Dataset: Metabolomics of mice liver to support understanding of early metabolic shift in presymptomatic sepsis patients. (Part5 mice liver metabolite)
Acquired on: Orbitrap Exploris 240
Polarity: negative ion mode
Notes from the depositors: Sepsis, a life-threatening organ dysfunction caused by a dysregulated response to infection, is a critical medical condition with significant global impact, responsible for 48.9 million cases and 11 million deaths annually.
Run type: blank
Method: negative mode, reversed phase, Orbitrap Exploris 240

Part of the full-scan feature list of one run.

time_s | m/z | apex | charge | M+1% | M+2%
528 | 715.201 | 1.6e5 | 1 | 34 | -
528 | 703.166 | 1.6e5 | 1 | 34 | 36
528 | 565.239 | 1.5e5 | 1 | 38 | -
528 | 265.148 | 1.5e5 | - | - | -
528 | 620.223 | 1.5e5 | 1 | 50 | -
528 | 598.239 | 1.4e5 | - | - | -
528 | 110.976 | 1.4e5 | - | - | -
528 | 692.203 | 1.3e5 | - | - | -
528 | 376.891 | 1.3e5 | - | - | -
528 | 555.196 | 1.2e5 | - | - | -
528 | 469.264 | 1.2e5 | 1 | 45 | -
528 | 572.147 | 1.1e5 | - | - | -
529 | 501.201 | 1.5e5 | - | - | -
529 | 455.188 | 1.2e5 | - | - | -
529 | 793.136 | 1.2e5 | 1 | 37 | -
529 | 555.239 | 1.1e5 | - | - | -
530 | 403.953 | 2.0e5 | - | - | -
530 | 309.174 | 4.0e6 | 1 | 16 | 2
530 | 255.929 | 1.4e5 | - | - | -
530 | 394.152 | 1.3e5 | - | - | -
530 | 445.149 | 1.2e5 | - | - | -
531 | 446.161 | 1.8e5 | - | - | -
531 | 436.132 | 1.5e5 | - | - | -
532 | 149.887 | 2.1e5 | - | - | -
532 | 159.916 | 1.5e5 | - | - | -
536 | 532.020 | 1.9e6 | 1 | 43 | 24
536 | 521.991 | 7.3e5 | 1 | 39 | 55
536 | 544.998 | 1.9e5 | - | - | -
536 | 530.025 | 1.2e5 | - | - | -
536 | 125.873 | 1.5e6 | - | - | -
536 | 379.156 | 2.5e5 | 1 | 27 | -
537 | 311.169 | 3.9e6 | 1 | 20 | 5
538 | 447.144 | 1.0e5 | - | - | -
540 | 223.901 | 1.1e5 | - | - | -
542 | 100.934 | 2.3e6 | - | - | -
542 | 223.902 | 1.3e5 | - | - | -
542 | 219.951 | 1.2e5 | - | - | -
543 | 353.200 | 2.1e6 | 1 | 17 | 4
543 | 68.996 | 1.5e6 | - | - | -
543 | 408.101 | 2.4e5 | - | - | -
543 | 418.130 | 1.6e5 | - | - | -
543 | 398.072 | 1.3e5 | - | - | -
544 | 393.249 | 4.1e5 | 1 | 22 | -
545 | 436.132 | 9.7e5 | 1 | 18 | 29
545 | 446.161 | 7.9e5 | 1 | 24 | -
545 | 472.109 | 5.3e5 | 1 | 22 | 67
545 | 459.138 | 2.6e5 | 1 | 26 | -
545 | 495.115 | 2.3e5 | 1 | 25 | 53
545 | 514.148 | 1.6e5 | - | - | -
545 | 482.138 | 1.4e5 | - | - | -
548 | 443.332 | 1.9e5 | - | - | -
550 | 557.202 | 1.3e5 | - | - | -
550 | 506.204 | 1.1e5 | - | - | -
550 | 421.227 | 3.8e6 | 1 | 22 | 3
550 | 489.214 | 1.9e5 | 1 | 23 | -
550 | 223.902 | 1.3e5 | - | - | -
551 | 397.227 | 1.0e6 | 1 | 22 | -
555 | 398.072 | 5.8e5 | 1 | 17 | 58
555 | 408.101 | 3.9e5 | 1 | 27 | 26
555 | 709.991 | 1.9e5 | 1 | 32 | 35
555 | 418.130 | 1.5e5 | - | - | -
555 | 373.204 | 1.2e5 | - | - | -
555 | 510.133 | 1.1e5 | 1 | 31 | -
555 | 480.103 | 1.1e5 | - | - | -
555 | 699.962 | 1.0e5 | - | - | -
555 | 431.107 | 1.0e5 | - | - | -
556 | 68.996 | 1.5e6 | - | - | -
556 | 441.253 | 7.3e5 | 1 | 25 | -
556 | 421.079 | 1.7e5 | 1 | 26 | 24
560 | 485.279 | 4.8e5 | 1 | 22 | -
565 | 293.179 | 1.5e6 | 1 | 17 | 4
565 | 529.306 | 3.2e5 | 1 | 31 | -
565 | 471.115 | 1.2e5 | 1 | 33 | -
565 | 223.902 | 1.0e5 | - | - | -
566 | 325.184 | 4.6e6 | 1 | 20 | 4
566 | 393.172 | 2.8e5 | 1 | 25 | -
566 | 461.159 | 1.2e5 | - | - | -
567 | 68.996 | 1.5e6 | - | - | -
568 | 573.332 | 2.2e5 | 1 | 27 | -
570 | 100.934 | 1.0e6 | - | - | -
571 | 145.931 | 3.0e6 | - | - | -
572 | 617.358 | 1.3e5 | - | - | -
572 | 219.951 | 1.1e5 | - | - | -
574 | 68.996 | 1.3e6 | - | - | -
576 | 185.845 | 1.1e5 | - | - | -
578 | 223.901 | 1.2e5 | - | - | -
582 | 349.836 | 1.7e5 | - | - | -
583 | 68.996 | 1.4e6 | - | - | -
588 | 219.951 | 1.3e5 | - | - | -
590 | 223.901 | 1.1e5 | - | - | -
596 | 337.206 | 5.8e5 | 1 | 20 | -
597 | 219.951 | 1.1e5 | - | - | -
599 | 145.931 | 3.6e6 | - | - | -
599 | 606.039 | 4.9e5 | 1 | 48 | 32
599 | 596.010 | 2.5e5 | 1 | 44 | 63
599 | 133.907 | 2.0e5 | - | - | -
601 | 339.200 | 1.8e6 | 1 | 20 | 5
601 | 100.934 | 2.2e6 | - | - | -
601 | 125.873 | 1.6e6 | - | - | -
601 | 407.187 | 1.1e5 | - | - | -
602 | 68.996 | 1.4e6 | - | - | -
603 | 328.098 | 3.2e5 | 1 | 26 | -
605 | 223.901 | 1.5e5 | - | - | -
608 | 352.853 | 5.9e5 | - | - | -
608 | 200.859 | 2.3e5 | - | - | -
608 | 338.874 | 1.6e5 | - | - | -
615 | 381.232 | 3.4e5 | 1 | 22 | -
625 | 223.901 | 1.3e5 | - | - | -
625 | 200.859 | 1.3e5 | - | - | -
626 | 425.258 | 2.2e5 | 1 | 24 | -
634 | 68.996 | 1.2e6 | - | - | -
635 | 469.284 | 1.5e5 | - | - | -
636 | 145.931 | 3.3e6 | - | - | -
636 | 200.859 | 1.9e5 | - | - | -
636 | 338.874 | 1.3e5 | - | - | -
637 | 223.901 | 1.3e5 | - | - | -
643 | 68.996 | 1.2e6 | - | - | -
644 | 219.951 | 1.3e5 | - | - | -
653 | 68.996 | 1.2e6 | - | - | -
655 | 223.901 | 1.2e5 | - | - | -
658 | 223.901 | 1.2e5 | - | - | -
659 | 68.996 | 1.2e6 | - | - | -
661 | 200.859 | 1.2e5 | - | - | -
664 | 68.996 | 1.3e6 | - | - | -
665 | 145.931 | 3.8e6 | - | - | -
665 | 200.859 | 2.0e5 | - | - | -
666 | 219.951 | 1.2e5 | - | - | -
669 | 100.934 | 3.5e6 | - | - | -
671 | 68.996 | 1.4e6 | - | - | -
674 | 223.901 | 1.7e5 | - | - | -
674 | 219.951 | 1.2e5 | - | - | -
680 | 219.951 | 1.0e5 | - | - | -
687 | 145.931 | 3.6e6 | - | - | -
687 | 219.951 | 1.2e5 | - | - | -
691 | 241.914 | 1.1e5 | - | - | -
694 | 125.873 | 1.6e6 | - | - | -
695 | 223.901 | 1.2e5 | - | - | -
699 | 68.996 | 1.2e6 | - | - | -
701 | 200.859 | 1.1e5 | - | - | -
703 | 68.996 | 1.3e6 | - | - | -
705 | 680.058 | 1.5e5 | 1 | 63 | 39
707 | 219.951 | 1.3e5 | - | - | -
710 | 68.996 | 1.3e6 | - | - | -
712 | 223.901 | 1.6e5 | - | - | -
717 | 200.859 | 1.9e5 | - | - | -
717 | 223.901 | 1.5e5 | - | - | -
717 | 338.874 | 1.4e5 | - | - | -
718 | 68.996 | 1.3e6 | - | - | -
724 | 68.996 | 1.3e6 | - | - | -
728 | 219.951 | 1.2e5 | - | - | -
732 | 100.934 | 3.3e6 | - | - | -
732 | 99.926 | 3.1e5 | - | - | -
732 | 115.921 | 2.5e5 | - | - | -
732 | 130.937 | 1.7e5 | - | - | -
732 | 98.939 | 1.7e5 | - | - | -
732 | 212.911 | 1.2e5 | - | - | -
732 | 83.931 | 1.0e5 | - | - | -
732 | 68.996 | 1.2e6 | - | - | -
740 | 68.996 | 1.2e6 | - | - | -
740 | 200.859 | 2.3e5 | - | - | -
742 | 183.856 | 1.0e5 | - | - | -
744 | 145.931 | 4.1e6 | - | - | -
744 | 200.859 | 2.2e5 | - | - | -
744 | 133.907 | 2.2e5 | - | - | -
744 | 338.874 | 1.9e5 | - | - | -
744 | 219.951 | 1.6e5 | - | - | -
744 | 500.785 | 1.5e5 | - | - | -
744 | 223.902 | 1.5e5 | - | - | -
746 | 68.996 | 1.2e6 | - | - | -
751 | 241.914 | 1.1e5 | - | - | -
752 | 68.996 | 1.3e6 | - | - | -
762 | 68.996 | 1.2e6 | - | - | -
766 | 223.901 | 1.2e5 | - | - | -
770 | 223.902 | 1.2e5 | - | - | -
771 | 125.873 | 1.7e6 | - | - | -
772 | 145.931 | 3.2e6 | - | - | -
772 | 223.901 | 1.4e5 | - | - | -
772 | 200.859 | 1.1e5 | - | - | -
775 | 656.715 | 1.6e5 | - | - | -
776 | 223.901 | 1.1e5 | - | - | -
781 | 464.164 | 1.2e5 | 1 | 30 | 32
782 | 454.135 | 1.4e5 | 1 | 27 | 62
782 | 200.859 | 1.3e5 | - | - | -
786 | 68.996 | 1.3e6 | - | - | -
791 | 68.996 | 1.2e6 | - | - | -
799 | 223.902 | 1.4e5 | - | - | -
805 | 145.931 | 3.5e6 | - | - | -
807 | 68.996 | 1.2e6 | - | - | -
819 | 68.996 | 1.2e6 | - | - | -
819 | 223.902 | 1.4e5 | - | - | -
821 | 125.873 | 1.6e6 | - | - | -
821 | 212.911 | 1.3e5 | - | - | -
821 | 200.859 | 1.2e5 | - | - | -
824 | 68.996 | 1.2e6 | - | - | -
829 | 68.996 | 1.2e6 | - | - | -
836 | 200.859 | 1.9e5 | - | - | -
837 | 145.931 | 3.7e6 | - | - | -
838 | 68.996 | 1.2e6 | - | - | -
841 | 219.951 | 1.1e5 | - | - | -
844 | 68.996 | 1.2e6 | - | - | -
846 | 106.944 | 1.3e5 | - | - | -
846 | 146.931 | 1.2e5 | - | - | -
846 | 406.862 | 1.1e5 | - | - | -
846 | 235.827 | 1.1e5 | - | - | -
847 | 200.859 | 1.0e6 | - | - | -
847 | 529.802 | 9.1e5 | - | - | -
847 | 352.853 | 8.7e5 | - | - | -
847 | 515.823 | 3.0e5 | 1 | 18 | -
847 | 500.785 | 2.8e5 | - | - | -
847 | 338.874 | 2.5e5 | - | - | -
847 | 201.859 | 2.5e5 | - | - | -
847 | 183.856 | 2.1e5 | - | - | -
847 | 660.710 | 1.9e5 | - | - | -
847 | 527.807 | 1.7e5 | - | - | -
847 | 199.851 | 1.7e5 | - | - | -
847 | 498.785 | 1.7e5 | - | - | -
847 | 201.867 | 1.4e5 | - | - | -
847 | 198.864 | 1.3e5 | - | - | -
847 | 350.858 | 1.2e5 | - | - | -
849 | 100.934 | 7.4e6 | - | - | -
849 | 144.923 | 1.8e6 | - | - | -
849 | 101.934 | 7.8e5 | - | - | -
849 | 99.926 | 5.0e5 | - | - | -
849 | 115.921 | 4.9e5 | - | - | -
849 | 116.929 | 4.4e5 | - | - | -
849 | 98.939 | 3.9e5 | - | - | -
849 | 130.937 | 2.3e5 | - | - | -
849 | 145.924 | 2.1e5 | - | - | -
849 | 132.923 | 2.1e5 | - | - | -
849 | 83.931 | 1.7e5 | - | - | -
849 | 102.932 | 1.6e5 | - | - | -
849 | 219.951 | 1.5e5 | - | - | -
851 | 125.873 | 1.7e6 | - | - | -
851 | 212.911 | 2.0e5 | - | - | -
851 | 134.895 | 1.5e5 | - | - | -
851 | 241.914 | 1.3e5 | - | - | -
852 | 500.784 | 2.9e5 | - | - | -
855 | 125.873 | 1.8e6 | - | - | -
856 | 68.996 | 1.1e6 | - | - | -
859 | 68.996 | 1.2e6 | - | - | -
864 | 456.131 | 1.0e5 | - | - | -
865 | 450.184 | 1.7e5 | 1 | 24 | -
865 | 383.190 | 1.2e5 | 1 | 39 | -
866 | 68.996 | 1.5e6 | - | - | -
867 | 464.164 | 2.3e5 | - | - | -
867 | 402.163 | 1.1e5 | - | - | -
867 | 412.192 | 6.7e5 | 1 | 30 | -
867 | 474.193 | 4.0e5 | 1 | 25 | -
867 | 460.213 | 1.8e5 | 1 | 32 | -
869 | 454.135 | 1.5e5 | - | - | -
870 | 425.170 | 1.7e5 | - | - | -
886 | 223.902 | 1.7e5 | - | - | -
890 | 68.996 | 1.2e6 | - | - | -
